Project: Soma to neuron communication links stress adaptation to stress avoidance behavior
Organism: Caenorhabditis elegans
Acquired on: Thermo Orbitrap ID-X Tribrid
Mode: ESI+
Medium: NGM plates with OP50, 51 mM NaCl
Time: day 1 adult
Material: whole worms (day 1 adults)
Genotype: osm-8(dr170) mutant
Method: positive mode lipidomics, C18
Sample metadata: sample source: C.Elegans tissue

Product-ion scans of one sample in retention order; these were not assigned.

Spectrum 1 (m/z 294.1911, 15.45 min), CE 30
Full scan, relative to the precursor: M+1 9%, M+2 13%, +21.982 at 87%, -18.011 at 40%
66.724 | 93
75.412 | 100
108.096 | 96
119.718 | 90
182.106 | 83
243.780 | 91
291.603 | 98

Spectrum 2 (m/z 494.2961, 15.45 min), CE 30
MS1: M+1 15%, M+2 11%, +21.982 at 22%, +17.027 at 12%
59.060 | 100
99.044 | 47
109.940 | 50
167.200 | 49
198.198 | 48
356.411 | 62

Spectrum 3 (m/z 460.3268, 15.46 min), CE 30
59.060 | 53
88.112 | 92
93.129 | 30
102.127 | 65
119.086 | 66
159.066 | 100
166.040 | 40
383.316 | 60
420.129 | 34
434.208 | 31

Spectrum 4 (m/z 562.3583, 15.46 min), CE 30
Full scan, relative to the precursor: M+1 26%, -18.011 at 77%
64.508 | 23
81.666 | 25
88.112 | 100
88.233 | 22
99.811 | 24

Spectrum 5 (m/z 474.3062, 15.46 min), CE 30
75.010 | 22
88.112 | 100
121.149 | 22
178.893 | 23

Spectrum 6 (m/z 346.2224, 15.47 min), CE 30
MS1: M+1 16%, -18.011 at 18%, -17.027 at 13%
53.248 | 67
88.112 | 100
100.902 | 75
104.652 | 74
169.082 | 73

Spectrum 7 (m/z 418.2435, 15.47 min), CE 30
52.974 | 26
74.096 | 35
88.112 | 100
135.925 | 29
182.876 | 28
185.081 | 33
250.938 | 29
294.203 | 26

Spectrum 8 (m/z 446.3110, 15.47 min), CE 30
52.035 | 21
88.112 | 100
102.128 | 42
108.968 | 26

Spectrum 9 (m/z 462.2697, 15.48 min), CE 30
59.060 | 49
88.112 | 100
102.128 | 66
123.081 | 31
212.858 | 27
311.812 | 28
329.222 | 26
339.763 | 28

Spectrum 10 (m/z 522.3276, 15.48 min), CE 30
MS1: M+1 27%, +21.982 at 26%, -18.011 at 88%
88.112 | 100
242.442 | 62
278.770 | 73

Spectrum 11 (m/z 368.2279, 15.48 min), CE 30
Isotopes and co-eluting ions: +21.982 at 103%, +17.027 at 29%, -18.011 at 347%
95.530 | 95
97.064 | 100
114.508 | 86
155.443 | 87
159.407 | 93
173.749 | 100

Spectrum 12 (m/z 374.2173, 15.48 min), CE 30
74.096 | 37
88.112 | 100
104.909 | 32
259.062 | 32

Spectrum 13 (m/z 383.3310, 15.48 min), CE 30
50.857 | 19
54.700 | 21
88.112 | 34
104.883 | 21
146.723 | 17
383.331 | 100

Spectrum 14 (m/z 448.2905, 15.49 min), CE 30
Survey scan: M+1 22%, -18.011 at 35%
50.693 | 14
59.061 | 20
68.636 | 12
88.112 | 100
90.238 | 13

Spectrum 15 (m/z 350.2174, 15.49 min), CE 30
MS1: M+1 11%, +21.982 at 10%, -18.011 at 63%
51.795 | 77
62.997 | 89
80.701 | 86
124.177 | 82
129.668 | 83
143.930 | 91
183.263 | 100

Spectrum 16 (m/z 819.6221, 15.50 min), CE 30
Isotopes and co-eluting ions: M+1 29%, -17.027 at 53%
119.961 | 42
184.074 | 100
280.999 | 35
633.579 | 56

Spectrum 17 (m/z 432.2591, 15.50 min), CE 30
53.838 | 16
59.060 | 23
64.821 | 17
88.112 | 100
95.800 | 15
152.503 | 16
161.838 | 15
183.756 | 14
282.371 | 17

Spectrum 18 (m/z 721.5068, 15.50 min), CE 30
95.086 | 12
296.024 | 8
421.995 | 9
579.536 | 27
580.538 | 100

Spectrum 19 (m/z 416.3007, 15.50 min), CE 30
88.112 | 100
102.128 | 59
146.932 | 26
322.201 | 27
402.302 | 28

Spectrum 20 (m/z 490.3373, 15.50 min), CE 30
59.060 | 47
88.112 | 100
90.917 | 26
251.176 | 30
262.065 | 26
390.850 | 27

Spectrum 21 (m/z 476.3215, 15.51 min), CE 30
59.061 | 53
74.096 | 55
88.112 | 100
94.110 | 48
102.128 | 52
110.872 | 38
115.862 | 38
175.005 | 40
368.307 | 40

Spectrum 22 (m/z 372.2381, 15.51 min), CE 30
61.319 | 19
67.648 | 18
86.983 | 16
88.112 | 100
102.036 | 16
110.537 | 19

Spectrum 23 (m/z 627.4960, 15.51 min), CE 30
89.060 | 86
120.890 | 32
133.086 | 100
582.247 | 31

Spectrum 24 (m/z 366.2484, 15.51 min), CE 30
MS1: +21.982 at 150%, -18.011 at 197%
77.921 | 100
191.046 | 86
261.197 | 82
286.152 | 92

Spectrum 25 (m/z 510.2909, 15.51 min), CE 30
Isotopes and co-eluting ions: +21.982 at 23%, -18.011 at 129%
58.980 | 82
60.581 | 86
66.869 | 92
99.971 | 100
122.754 | 94
226.109 | 90

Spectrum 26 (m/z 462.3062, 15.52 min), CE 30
88.112 | 100
99.043 | 37
102.128 | 70
123.080 | 40

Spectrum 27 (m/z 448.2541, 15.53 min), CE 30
56.611 | 10
59.060 | 13
62.805 | 12
73.719 | 11
88.112 | 100
108.791 | 12
109.407 | 11
143.424 | 10

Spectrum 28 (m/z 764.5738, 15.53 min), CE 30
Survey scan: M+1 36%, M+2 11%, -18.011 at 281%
102.127 | 100
165.816 | 5
184.074 | 9
552.118 | 5
679.060 | 6

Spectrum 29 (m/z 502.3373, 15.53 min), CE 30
59.060 | 76
66.993 | 38
88.112 | 100
102.127 | 57
106.126 | 38
107.883 | 43
349.217 | 38
499.197 | 39

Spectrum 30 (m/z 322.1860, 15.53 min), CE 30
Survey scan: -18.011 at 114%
59.073 | 89
67.011 | 100
93.174 | 94
118.987 | 85
179.339 | 84

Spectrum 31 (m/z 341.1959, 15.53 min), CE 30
50.178 | 83
50.380 | 87
51.612 | 85
68.819 | 97
81.567 | 100
115.489 | 97
144.546 | 95
162.073 | 94
255.195 | 84

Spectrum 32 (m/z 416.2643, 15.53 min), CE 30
59.060 | 58
65.890 | 32
88.112 | 100
102.127 | 30
136.105 | 33
370.130 | 28

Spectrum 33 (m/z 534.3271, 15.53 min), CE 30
59.060 | 100
88.112 | 73
199.120 | 56
206.171 | 53

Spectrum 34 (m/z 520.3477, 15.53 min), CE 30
59.060 | 52
88.112 | 100
102.128 | 69
162.122 | 56
272.220 | 44

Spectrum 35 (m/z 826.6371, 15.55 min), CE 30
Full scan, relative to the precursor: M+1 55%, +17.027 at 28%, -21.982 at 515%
184.073 | 17
215.236 | 1
302.163 | 1
324.741 | 1
826.638 | 100

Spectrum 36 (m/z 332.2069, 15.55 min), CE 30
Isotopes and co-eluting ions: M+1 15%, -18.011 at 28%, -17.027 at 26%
65.208 | 65
80.007 | 71
83.402 | 73
87.793 | 65
88.112 | 100
101.361 | 79
102.042 | 68
110.245 | 77
126.425 | 72
321.554 | 71

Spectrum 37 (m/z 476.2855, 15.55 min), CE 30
57.991 | 32
59.060 | 41
88.112 | 100
93.924 | 36
153.093 | 37
269.145 | 34
370.289 | 40
396.905 | 42

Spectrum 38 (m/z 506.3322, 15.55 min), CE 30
59.061 | 41
85.487 | 30
88.112 | 100

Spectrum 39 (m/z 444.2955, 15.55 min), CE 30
59.060 | 33
88.112 | 100
102.127 | 55
269.762 | 28

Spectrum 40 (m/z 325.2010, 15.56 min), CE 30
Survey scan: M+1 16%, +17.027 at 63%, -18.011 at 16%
51.330 | 100
190.382 | 94
219.722 | 80
237.220 | 97

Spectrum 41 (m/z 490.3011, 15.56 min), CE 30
59.060 | 49
88.112 | 100
93.123 | 30
102.128 | 45
153.961 | 37
250.253 | 28

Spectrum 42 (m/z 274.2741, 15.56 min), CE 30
105.909 | 17
130.000 | 17
164.879 | 18
196.137 | 18
274.274 | 100

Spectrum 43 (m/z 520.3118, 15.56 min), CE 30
88.112 | 100
217.091 | 28
329.906 | 37
461.377 | 28

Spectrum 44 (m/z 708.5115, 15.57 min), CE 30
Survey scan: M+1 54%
159.824 | 6
215.811 | 6
439.206 | 12
495.265 | 93
496.269 | 13
551.330 | 100
552.338 | 9
607.391 | 72
608.399 | 11
663.449 | 31
697.528 | 7

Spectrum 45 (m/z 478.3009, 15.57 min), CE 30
51.600 | 4
55.470 | 5
59.060 | 9
74.306 | 4
88.112 | 100
90.635 | 5
101.527 | 4
123.081 | 6

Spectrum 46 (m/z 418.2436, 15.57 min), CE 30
59.060 | 56
88.112 | 100
102.127 | 47
175.014 | 41
187.986 | 39
352.774 | 44

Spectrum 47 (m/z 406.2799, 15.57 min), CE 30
54.956 | 42
75.652 | 31
79.738 | 31
88.112 | 100
88.232 | 32
119.223 | 33
131.570 | 33

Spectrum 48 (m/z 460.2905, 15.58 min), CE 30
59.061 | 37
88.112 | 100
102.128 | 51
119.085 | 92
159.065 | 89
196.054 | 29
211.069 | 28
383.317 | 64

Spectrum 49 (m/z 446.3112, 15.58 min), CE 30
59.060 | 32
88.112 | 100
102.127 | 39
321.251 | 18

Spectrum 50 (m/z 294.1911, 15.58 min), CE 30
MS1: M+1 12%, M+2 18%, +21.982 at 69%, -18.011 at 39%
52.038 | 100
56.736 | 74
68.592 | 67
70.436 | 72
70.831 | 74
77.957 | 71
134.783 | 79

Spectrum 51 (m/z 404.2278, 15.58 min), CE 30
72.482 | 27
75.366 | 26
82.474 | 24
88.112 | 100
97.536 | 28
149.483 | 24
159.417 | 25
184.746 | 22
278.540 | 26
305.455 | 25
